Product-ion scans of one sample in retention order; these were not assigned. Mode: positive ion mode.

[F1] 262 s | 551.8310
strong (>30%): 184.0736
medium (5-30%): 104.1076 506.3546 163.0170
weak (<5%): 125.0005 447.2831 540.2697 222.0857 541.2842 507.3672 184.0213 136.1217 342.3067 183.0459 524.3683 105.1128 252.9569 522.2654 80.0276 226.9928 523.2635 499.2179 162.8400 240.0463 460.7730 463.1944 481.2218 123.1189 132.0999 161.1014 274.0084 434.7347 136.0915 143.0142 186.0762 214.9412

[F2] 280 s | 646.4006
strong (>30%): 469.3643 470.3672
medium (5-30%): 199.0209 471.3724
weak (<5%): 646.3976 468.3584 627.3818 165.0927 181.0072 162.9999 200.0247 628.3932 451.3532 187.1112 472.3744 167.0921

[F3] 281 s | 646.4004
strong (>30%): 469.3647
medium (5-30%): 470.3674 199.0212 471.3702 646.3992
weak (<5%): 165.0910 627.3880 472.3716 468.3591 167.0963 451.3478 200.0305 217.0307 166.0905

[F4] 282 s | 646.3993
strong (>30%): 469.3638 470.3676
medium (5-30%): 199.0211 646.4023 471.3674
weak (<5%): 627.3872 163.0005 165.0924 181.0118 217.0312 468.3538 469.4455 166.0964 471.3027 628.3878 469.2523 167.0996 283.1626

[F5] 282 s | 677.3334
strong (>30%): 483.2894 501.3005 184.0741 481.2796 484.2946
medium (5-30%): 515.2839 291.0306 659.3250 519.3154 165.0929 502.3035 487.2680 479.2646 325.0342 482.2860 279.0281 291.0689 314.1611 675.4200 237.0221 317.1859 331.1198 371.1635 484.1927 500.2990 133.0835 517.2474 583.3118 270.1007 297.0414 409.1956 255.0325 305.1010 312.1403 517.2992 278.0190

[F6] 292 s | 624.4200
strong (>30%): 622.0281 165.0911
medium (5-30%): 540.0068 477.9891 166.0951 558.0175
weak (<5%): 413.9759 475.9930 455.9877 393.9715 541.0106 415.9724 331.9522 137.0991 289.9446 351.9595 290.9248 287.9480 349.9636 457.9834 245.9387 478.9879 205.1216 429.3725 414.9664 109.1021

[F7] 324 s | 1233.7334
strong (>30%): 366.1392 204.0870 186.0764
medium (5-30%): 367.1419 126.0564 205.0881 138.0576 187.0801 544.4852 810.2204 91.0409 145.0528 86.0938 347.9131 368.1223 168.0472 526.4869 127.0385 366.0626 305.0047 545.5076 568.2899 144.0281 399.1436 539.2986 1200.9822 197.0303
weak (<5%): 153.9019 508.4856 140.0670 188.0805 1141.0675 241.0712 663.8021 546.4924 184.0645

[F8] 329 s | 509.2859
strong (>30%): 509.2875
medium (5-30%): 236.2379 257.0779 224.2350 199.0857 184.0716 367.1898
weak (<5%): 118.0871 125.0007 151.0715 175.0762 201.1337 171.0680 219.0558 121.1054 300.2103 86.0956 368.1909 254.2507 258.0818 237.2456 264.2673 383.1645 215.0626 373.2157 325.1390 265.2739

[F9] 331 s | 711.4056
strong (>30%): 383.1659
medium (5-30%): 384.1672 184.0732 225.0242 249.0607 227.0481 213.0226 253.0486 382.1710 381.1522 217.0004 149.0103 193.0035 279.0891 201.0065 267.0805 146.9701 204.0916 401.1584 275.0686 385.1768 264.2682 189.0356 249.0343 265.0227 379.1595 179.1049 233.0308 90.9478 99.9053 165.0045 186.9797 258.0282 289.0898 126.0574 184.0518

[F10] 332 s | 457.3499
strong (>30%): 457.3484
medium (5-30%): 117.0098
weak (<5%): 419.2062 161.0484 324.1814

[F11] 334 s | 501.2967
strong (>30%): 501.2965
medium (5-30%): 186.0840 227.1879
weak (<5%): 411.3337 205.1086 499.2661 340.8150 300.6902 123.0659 160.9928 384.2232 478.7924 107.0675 295.1632

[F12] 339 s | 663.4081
strong (>30%): 622.0286
medium (5-30%): 359.1635 334.6950 358.1594 621.9363 109.1045 499.1211 661.4854 289.1790 357.1454 184.0715 348.8536 117.0786 275.0387 162.1330 175.1525 233.0845 339.2681 304.0834 311.3070 357.1741 360.1685 168.9802 623.0356 636.9590 661.4100 187.0008 337.2671 475.9997 318.2224

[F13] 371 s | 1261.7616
strong (>30%): 366.1385 204.0867 186.0764
medium (5-30%): 367.1398 572.5244 138.0552
weak (<5%): 168.0679 126.0543 187.0761 205.0896 554.5176 144.0651 368.1449 573.5289 206.0911 574.5351 127.0581 528.1940 573.5123 184.0712 225.0440 121.0332 282.2815 369.1486 50.9390 555.5145 573.4286 297.7451 75.1070 121.8715 170.0720 236.7320

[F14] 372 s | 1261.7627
strong (>30%): 366.1393 204.0862 186.0763
medium (5-30%): 367.1431 126.0555 205.0903 138.0536 168.0643 572.5229 144.0654
weak (<5%): 368.1457 554.5147 573.5295 187.0792 555.5144 528.1909 98.0629 145.0490 222.0989 146.9803 325.1179 96.0440 314.2619 384.1516 84.0477 127.0384 282.2763

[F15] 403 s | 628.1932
strong (>30%): 355.0709 223.0645 299.0600 359.0281 285.0096 331.1013 225.0405 356.0695
medium (5-30%): 267.0002 167.0559 286.0091 224.0645 373.0843 357.0668 372.1026 297.0807 300.0642 341.0148 227.0426 303.0161 360.0338 429.0832 371.0957 281.0504 361.0236 375.0803 266.2863 226.0445 149.0466 314.2884 268.9830 287.0098 374.0809 343.1053 207.0295 150.0459

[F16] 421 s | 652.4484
strong (>30%): 218.1536 435.3008
medium (5-30%): 436.3031 219.1597 184.0741 264.2687 321.2195 278.2859 178.1239 255.2052 282.2824 437.2989 442.2742
weak (<5%): 435.1377 109.1046 236.2542 218.2284 219.1169 265.2790 378.9213 116.0617 218.2490 636.4120 339.2025 131.0788 210.1501 266.2849 637.5328 314.2884 495.2630 438.2991 650.4497 552.3353 432.2896 436.2231

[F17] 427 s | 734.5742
strong (>30%): 282.2792 184.0736 554.5135 300.2890 264.2688 555.5142
medium (5-30%): 572.5209 265.2527 301.2875 518.4937 272.2605 185.0763 536.5008 556.5164 283.2811 314.2726 573.5287 266.2515 537.5013 506.4945 252.2679 107.0874 95.0873 318.2989 536.4153
weak (<5%): 270.2801 211.2166 555.3698 186.0758 207.1413 574.5411 150.1331 97.1009 248.2399 717.5474 273.2749

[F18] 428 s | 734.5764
strong (>30%): 554.5118 282.2784 184.0726 300.2892 555.5152 264.2680
medium (5-30%): 283.2813 572.5204 536.5026 265.2539 185.0779 252.2715 573.5302 272.2556 537.5056 301.2896 270.2774 318.2976 556.5176
weak (<5%): 319.3028 554.4462 518.4941 344.2772 219.2072 314.2704 315.2742 95.0863 292.2595 109.1016 165.0531 247.2418 251.1744 732.5593 117.0914 506.4899 507.4753

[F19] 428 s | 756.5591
strong (>30%): 184.0736 756.5579
medium (5-30%): 185.0752 146.9820
weak (<5%): 124.9951 95.0902 754.5234 594.4996 126.0245 135.0966 86.0999 217.1969 379.2505 621.4061 253.2047 233.1787 311.1630 603.4035 104.1086 115.0726 137.0921 184.0163 311.2192 698.3226 177.1108 695.4488 726.2239 149.1245 177.1320 211.0660 653.3519 734.3759 571.4634 576.4980 337.2491 175.1298

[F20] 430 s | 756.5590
strong (>30%): 184.0730
medium (5-30%): 756.5577 117.0915
weak (<5%): 185.0774 125.0007 505.3521 718.7189 146.9834 166.1345 695.4595 131.0719 256.2176 447.3262 570.4324 157.0776 175.0945 513.6713 558.4583 653.4334 165.1238 430.2082 613.5494 175.1367 177.0817 333.1995 219.2119 389.2473 457.1551 754.4677 754.6727 445.2816 373.3089 438.4162 754.5557 753.5507

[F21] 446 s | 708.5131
strong (>30%): 184.0740
medium (5-30%): 495.2651 607.3904 663.4526 551.3246 552.3373 608.3930 664.4434 185.0785 706.5307 439.2054 663.4120 85.0291
weak (<5%): 342.3675 553.3502 272.1371 186.0771 465.3625 688.3970 119.0846 361.2316 664.5009 679.4241 227.1879 348.2920 553.3154 384.1505 609.3649 495.1823 440.2180

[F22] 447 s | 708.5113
strong (>30%): 184.0731 495.2658
medium (5-30%): 607.3918 551.3264 185.0759 663.4498 552.3264 608.3998 664.4579 186.0789 607.3431 496.2553 86.0956 452.3102 439.2029
weak (<5%): 496.2091 171.0134 191.0141 315.1807 599.8921 608.3400 124.9874 665.4819 497.2783 551.2272 706.5178 609.3985 383.1436 468.3144

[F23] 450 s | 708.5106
strong (>30%): 184.0737 551.3284 607.3907 495.2651
medium (5-30%): 663.4510 552.3358 664.4574 439.2024 496.2664 608.4011 185.0765 553.3349 495.1880 440.2135 497.2697 706.5407 135.1177 243.1015 622.3894 692.5752
weak (<5%): 609.3662 310.7142 391.2188 610.4396 665.4643 149.1297 383.1488 552.2760 155.0182 496.3321 506.3554 441.2075 496.1606 125.0022 157.1004 199.1184

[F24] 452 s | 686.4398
strong (>30%): 686.4382
medium (5-30%): 282.2792 553.3349 459.8034 497.2844 496.2740 670.4567 284.2833 283.2936
weak (<5%): 498.2770 213.0119 218.1490 554.3281 117.0938 579.5868 563.3598 684.4815 617.7642 666.4839

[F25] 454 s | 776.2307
strong (>30%): 355.0697 299.0622 359.0284 223.0648 356.0702
medium (5-30%): 371.1003 285.0102 184.0733 360.0273 300.0590 281.0503 357.0685 167.0564 361.0265 429.0872 373.0861 225.0429 303.0229 431.0857 301.0614 299.0107 430.0896 266.9936 226.0420 341.0164 372.0998 297.0788 282.0526 286.0100 374.0852 503.1057 445.1225 287.0034 446.1238 415.0412 239.0955

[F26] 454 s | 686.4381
strong (>30%): 686.4373
medium (5-30%): 666.4528
weak (<5%): 205.1971 554.3227 164.0068 497.2818 175.1301 89.0624 99.0771 306.6939 555.3668 117.0917 218.1491 473.2834 282.2727 353.2265 610.4045 684.5488 683.3997 683.5075 283.2593 389.2573 609.3841 679.4121 553.3511 684.5983

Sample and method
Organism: Mus musculus
Mass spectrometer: impact
Material: feces
Genotype: ApoE knockout
Study: ApoE-Knockout Mice Hypoxia Antibiotics
